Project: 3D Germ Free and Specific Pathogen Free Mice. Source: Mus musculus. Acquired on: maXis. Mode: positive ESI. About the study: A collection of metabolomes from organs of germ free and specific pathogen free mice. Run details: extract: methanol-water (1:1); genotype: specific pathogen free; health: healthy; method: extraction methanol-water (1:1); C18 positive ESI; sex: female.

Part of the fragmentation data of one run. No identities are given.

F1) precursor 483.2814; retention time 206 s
s [> 50 %]: m/z 84.085; 120.085; 254.157; 481.258
m [10–50 %]: m/z 80.056; 129.107; 130.088; 141.095; 159.120; 185.095; 186.101; 197.133; 199.183; 201.126; 213.088; 217.137; 220.111; 236.202; 239.116; 243.130; 246.176; 270.099; 294.181; 296.124; 314.134; 339.169; 437.109; 453.704

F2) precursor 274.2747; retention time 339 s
s [> 50 %]: m/z 274.276
m [10–50 %]: m/z 81.077; 88.087; 106.094; 107.090; 107.112; 118.090; 124.992; 142.084; 159.091; 169.094; 185.099; 186.063; 199.033; 209.090; 213.072; 217.125; 218.122; 230.137; 230.243; 231.118; 256.053; 256.262; 257.274; 259.167
w [≤ 10 %]: m/z 93.072; 215.088; 254.171

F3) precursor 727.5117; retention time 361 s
s [> 50 %]: m/z 337.236
m [10–50 %]: m/z 338.239; 339.247; 413.222
w [≤ 10 %]: m/z 129.103; 177.133; 194.788; 198.963; 219.103; 222.059; 223.058; 234.086; 239.005; 263.167; 288.349; 321.183; 329.916; 334.808; 337.158; 340.259; 382.202; 382.808; 405.278; 413.250; 468.271; 471.244; 503.409; 526.225

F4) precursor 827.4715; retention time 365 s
s [> 50 %]: m/z 437.194
m [10–50 %]: m/z 438.196; 439.204
w [≤ 10 %]: m/z 119.091; 134.048; 147.072; 217.837; 244.137; 250.130; 272.155; 279.138; 283.723; 328.379; 344.749; 364.284; 389.192; 391.286; 392.073; 413.265; 431.186; 435.254; 439.252; 440.211; 454.692; 455.204; 479.221; 504.212; 636.335

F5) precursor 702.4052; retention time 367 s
s [> 50 %]: m/z 333.180
m [10–50 %]: m/z 223.138; 236.190; 239.107; 256.136; 259.119; 261.229; 287.181; 292.921; 297.148; 303.233; 311.254; 315.028; 315.162; 334.185; 373.278; 375.204; 393.332; 437.188; 446.263; 474.259; 489.199; 493.283; 588.343; 590.300; 595.338; 646.343; 700.384

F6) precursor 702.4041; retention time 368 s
s [> 50 %]: m/z 333.179
m [10–50 %]: m/z 135.086; 145.078; 190.097; 191.080; 195.138; 224.060; 235.210; 239.101; 243.150; 258.195; 263.163; 268.303; 288.056; 297.151; 300.140; 301.001; 334.184; 336.192; 382.435; 394.873; 397.187; 414.368; 437.190; 441.204; 446.263; 474.270; 587.342

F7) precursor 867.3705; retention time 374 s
s [> 50 %]: m/z 453.166
m [10–50 %]: m/z 437.192; 453.211; 454.171
w [≤ 10 %]: m/z 157.061; 169.148; 233.117; 244.096; 246.222; 261.727; 262.161; 294.242; 332.212; 349.270; 365.301; 391.286; 417.173; 438.196; 455.163; 456.174; 479.276; 535.278; 641.351; 669.351; 748.885; 757.324; 774.438; 864.430

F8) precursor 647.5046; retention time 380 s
s [> 50 %]: m/z 279.233
m [10–50 %]: m/z 112.087; 133.106; 153.131; 163.150; 177.112; 186.071; 201.117; 215.181; 220.999; 223.209; 259.205; 261.217; 262.224; 280.237; 290.175; 296.144; 297.244; 299.252; 325.138; 365.209; 393.069; 402.724; 429.281; 498.142; 498.368; 566.232; 609.864

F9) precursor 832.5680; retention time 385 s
s [> 50 %]: m/z 440.277
m [10–50 %]: m/z 299.258; 300.262; 422.262; 437.193; 441.281
w [≤ 10 %]: m/z 216.065; 268.265; 301.273; 357.280; 379.225; 423.266; 423.326; 438.202; 438.357; 442.285

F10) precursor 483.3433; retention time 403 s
s [> 50 %]: m/z 483.342
m [10–50 %]: m/z 89.066; 104.110; 107.090; 155.018; 165.068; 203.180; 225.043; 234.162; 248.919; 265.115; 278.730; 319.017; 399.197; 401.177; 461.013; 480.339; 481.327
w [≤ 10 %]: m/z 108.094; 147.084; 157.009; 159.116; 173.140; 184.071; 248.060; 341.986; 349.025; 449.220

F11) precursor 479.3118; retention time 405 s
s [> 50 %]: m/z 479.310
m [10–50 %]: m/z 87.109; 104.120; 107.092; 123.132; 175.149; 185.134; 189.112; 192.189; 209.093; 211.144; 219.145; 227.051; 243.113; 243.197; 248.169; 249.251; 254.129; 268.162; 299.142; 308.298; 310.311; 314.277; 331.192; 380.098; 420.167; 476.306; 477.308

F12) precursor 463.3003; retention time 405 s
s [> 50 %]: m/z 290.285
m [10–50 %]: m/z 48.985; 57.062; 62.074; 96.086; 97.111; 98.996; 99.042; 103.064; 105.077; 121.106; 133.101; 135.120; 140.068; 155.014; 160.120; 161.135; 173.140; 174.140; 180.177; 187.152; 199.157; 217.160; 291.287; 308.294; 310.311; 388.259; 391.188
